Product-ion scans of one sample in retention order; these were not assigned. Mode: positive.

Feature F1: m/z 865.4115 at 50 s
strong (>30%): 451.212 453.169 865.406
medium (5-30%): 437.196 451.151

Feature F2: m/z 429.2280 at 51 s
strong (>30%): 119.084 429.230
medium (5-30%): 133.100 313.118 369.184
weak (<5%): 59.061 83.049 135.076 149.099 257.050 295.141 313.133 314.126 411.285

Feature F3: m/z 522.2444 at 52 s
strong (>30%): 393.086 449.149
medium (5-30%): 337.023 505.217 522.239
weak (<5%): 260.991 460.178

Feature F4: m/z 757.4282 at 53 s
strong (>30%): 437.194
medium (5-30%): 343.225 479.242 757.431

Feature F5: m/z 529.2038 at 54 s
strong (>30%): 473.148 529.209
medium (5-30%): 409.176

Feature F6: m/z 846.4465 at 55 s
strong (>30%): 415.213 432.240
medium (5-30%): 119.085 281.137 846.442

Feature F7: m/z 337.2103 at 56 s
strong (>30%): 59.062
medium (5-30%): 133.065 279.100
weak (<5%): 159.116

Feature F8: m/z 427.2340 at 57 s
strong (>30%): 427.236
medium (5-30%): 59.062 119.085 410.318
weak (<5%): 133.083 215.207 216.207 283.173 284.167 284.193 345.234 374.280 409.320 410.343

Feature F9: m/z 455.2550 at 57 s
strong (>30%): 455.255
medium (5-30%): 59.062 318.089

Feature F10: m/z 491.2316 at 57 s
strong (>30%): 491.234
medium (5-30%): 59.062 432.227
weak (<5%): 135.083 279.122 280.126 322.173 409.205 423.165 431.217 455.354 456.255 456.316 473.372

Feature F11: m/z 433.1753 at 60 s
strong (>30%): 119.086 416.218
medium (5-30%): 120.088 133.064 135.080 136.084 281.139 282.142 433.175

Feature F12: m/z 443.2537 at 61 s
strong (>30%): 443.255
medium (5-30%): 59.062
weak (<5%): 119.082 129.057 147.115 263.127 264.134 360.958 361.147 361.201 383.263 398.200 398.221

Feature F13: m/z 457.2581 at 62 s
strong (>30%): 457.253
medium (5-30%): 59.062 161.131 180.979 198.990 311.117 423.240 440.268
weak (<5%): 71.087 113.132 119.085 133.100 135.079 337.205

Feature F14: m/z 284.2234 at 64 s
strong (>30%): 207.172 235.168 267.196 284.221
medium (5-30%): 57.072 85.064 107.084 133.099 189.161
weak (<5%): 98.984

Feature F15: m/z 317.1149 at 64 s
strong (>30%): 282.250 300.261 317.114
weak (<5%): 246.229 254.256 264.236 281.247 299.259

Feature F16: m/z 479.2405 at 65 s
strong (>30%): 419.185 479.241
weak (<5%): 425.356 462.224

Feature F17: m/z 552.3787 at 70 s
strong (>30%): 494.325
medium (5-30%): 184.072 476.316 552.378

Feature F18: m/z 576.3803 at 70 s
strong (>30%): 518.323
medium (5-30%): 184.074
weak (<5%): 500.319

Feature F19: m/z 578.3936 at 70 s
strong (>30%): 184.073 520.341
medium (5-30%): 578.394

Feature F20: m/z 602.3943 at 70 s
strong (>30%): 544.342
medium (5-30%): 184.073 526.330 602.395

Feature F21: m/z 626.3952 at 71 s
strong (>30%): 568.341
medium (5-30%): 184.073 550.331 626.395

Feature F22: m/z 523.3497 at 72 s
strong (>30%): 523.350
medium (5-30%): 184.072 185.076 186.078 505.338
weak (<5%): 104.108 187.081

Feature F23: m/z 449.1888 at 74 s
strong (>30%): 449.187
medium (5-30%): 117.010 147.022 243.019 417.156
weak (<5%): 159.020 165.033 179.046 213.006 353.192 361.097 371.196 387.142 417.180

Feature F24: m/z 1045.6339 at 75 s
strong (>30%): 520.340 1045.632
medium (5-30%): 544.341
weak (<5%): 184.071 568.339

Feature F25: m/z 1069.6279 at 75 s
strong (>30%): 544.340 568.340 1069.633

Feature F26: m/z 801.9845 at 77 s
strong (>30%): 542.320 801.979
medium (5-30%): 483.249 520.339 543.324 544.338

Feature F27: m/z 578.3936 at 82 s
strong (>30%): 520.340
medium (5-30%): 184.073 502.329 578.395

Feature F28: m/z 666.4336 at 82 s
strong (>30%): 666.436
medium (5-30%): 184.073
weak (<5%): 367.196 520.337 521.351 606.277 606.299 664.299

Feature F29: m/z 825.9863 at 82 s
strong (>30%): 542.320 566.322 825.987
medium (5-30%): 483.252 507.244 507.265 508.266 567.306 590.326
weak (<5%): 544.340 558.296 568.347

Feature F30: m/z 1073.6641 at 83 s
strong (>30%): 1061.655 1073.655
medium (5-30%): 520.341 542.323 544.341 566.324 1015.679 1062.667
weak (<5%): 483.246 543.329 546.352 558.297 1039.679 1062.624

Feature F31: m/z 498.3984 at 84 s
strong (>30%): 184.073 185.076 186.077
medium (5-30%): 327.201 480.336 481.372

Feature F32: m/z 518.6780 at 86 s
strong (>30%): 313.273 459.249
medium (5-30%): 146.980 460.254

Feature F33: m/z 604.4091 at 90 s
strong (>30%): 546.357
medium (5-30%): 184.072 604.411
weak (<5%): 528.347

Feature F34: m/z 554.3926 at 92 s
strong (>30%): 496.341
medium (5-30%): 184.073 478.331 554.394

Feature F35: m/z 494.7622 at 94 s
strong (>30%): 184.073 477.248
medium (5-30%): 86.091 104.109 311.258 379.097 436.174 476.306 476.385 477.211 477.222 478.341

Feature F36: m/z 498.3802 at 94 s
strong (>30%): 184.073 185.076 186.078 480.337
medium (5-30%): 104.107 105.110 124.999 315.280 496.766
weak (<5%): 86.097

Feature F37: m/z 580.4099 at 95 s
strong (>30%): 184.072 522.358

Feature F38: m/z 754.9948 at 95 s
strong (>30%): 496.340 518.322
medium (5-30%): 184.072 459.245 497.342 519.323 754.997
weak (<5%): 478.331

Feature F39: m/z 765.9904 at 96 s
strong (>30%): 518.323
medium (5-30%): 459.248 519.327 765.990

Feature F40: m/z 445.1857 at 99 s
strong (>30%): 389.132 445.191
medium (5-30%): 223.051 257.039 279.116 333.068 429.096
weak (<5%): 159.079 161.130 215.139 239.027 271.214 335.165 335.189

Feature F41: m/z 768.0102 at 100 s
strong (>30%): 496.340 518.322 522.358 544.337
medium (5-30%): 184.074 459.252 485.264 519.324 768.003
weak (<5%): 497.344

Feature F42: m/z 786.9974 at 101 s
strong (>30%): 518.320 534.296 560.321
medium (5-30%): 104.105 459.255 475.221 485.266 535.304 544.340
weak (<5%): 184.074 545.350

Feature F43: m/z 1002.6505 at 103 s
strong (>30%): 522.356 523.363 1002.661
medium (5-30%): 496.339 544.341 991.679
weak (<5%): 497.340 505.364 518.315 534.297 549.367 560.315 991.652 991.728

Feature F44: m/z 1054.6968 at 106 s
strong (>30%): 1043.708 1054.692
medium (5-30%): 522.356 544.340
weak (<5%): 545.339 1044.712

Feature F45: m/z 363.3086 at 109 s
strong (>30%): 195.123 281.176 363.314
medium (5-30%): 89.057 177.115 213.034 281.192 303.229 310.235 328.249 328.262 346.015 346.038
weak (<5%): 89.065

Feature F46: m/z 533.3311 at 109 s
strong (>30%): 522.355
medium (5-30%): 184.072 474.269 485.267 504.346 523.354
weak (<5%): 104.107

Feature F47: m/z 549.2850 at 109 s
strong (>30%): 184.073 549.281
medium (5-30%): 59.063 185.076 531.366

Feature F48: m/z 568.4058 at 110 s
strong (>30%): 184.073 510.358
medium (5-30%): 509.266 550.330 568.410
weak (<5%): 104.107

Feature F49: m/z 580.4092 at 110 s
strong (>30%): 522.357
medium (5-30%): 184.073 504.348 580.411

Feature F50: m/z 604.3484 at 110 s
strong (>30%): 546.354 604.348
medium (5-30%): 104.107 184.073 488.304 544.334 552.315
weak (<5%): 207.099 263.165 435.188 441.318 485.253 485.272 544.366

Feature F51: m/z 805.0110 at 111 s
strong (>30%): 544.340
medium (5-30%): 485.267 545.341 805.013

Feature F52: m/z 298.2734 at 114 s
strong (>30%): 298.274
medium (5-30%): 149.023 150.026 151.028
weak (<5%): 147.119 187.006 206.085 207.089 256.147 256.969 263.242 281.154 281.169 281.251

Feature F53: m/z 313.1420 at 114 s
strong (>30%): 91.054 149.023 205.086 220.123 235.153 313.146
medium (5-30%): 65.041 170.112

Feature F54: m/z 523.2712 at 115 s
strong (>30%): 184.073 505.349
medium (5-30%): 104.107 105.109 185.076 340.293 521.693 523.266
weak (<5%): 59.062 124.998

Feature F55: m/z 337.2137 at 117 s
strong (>30%): 59.062 337.212
medium (5-30%): 151.095 152.097 319.196 320.294

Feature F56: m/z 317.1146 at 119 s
strong (>30%): 317.116
medium (5-30%): 256.960 257.268
weak (<5%): 57.071 59.062 87.043 98.974 141.066 256.268 268.224 275.213 282.144 299.180 300.260

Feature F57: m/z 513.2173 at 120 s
strong (>30%): 457.152 513.213
medium (5-30%): 184.072 185.075 186.077 495.354
weak (<5%): 104.106

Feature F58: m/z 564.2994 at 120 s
strong (>30%): 547.275 547.347
medium (5-30%): 119.086 133.065 279.124 285.296 286.305 413.188 435.175 504.248 506.338 506.363 547.310 547.425

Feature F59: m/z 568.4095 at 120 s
strong (>30%): 510.357
medium (5-30%): 184.073 492.346 568.409

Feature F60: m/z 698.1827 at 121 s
strong (>30%): 638.161 698.183
medium (5-30%): 184.072 521.131 532.335 580.361 594.170 656.176

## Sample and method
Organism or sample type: Mus musculus
Sample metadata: treatment: control diet; strain: C57BL/6; material: plasma; time: 16 weeks of age
Data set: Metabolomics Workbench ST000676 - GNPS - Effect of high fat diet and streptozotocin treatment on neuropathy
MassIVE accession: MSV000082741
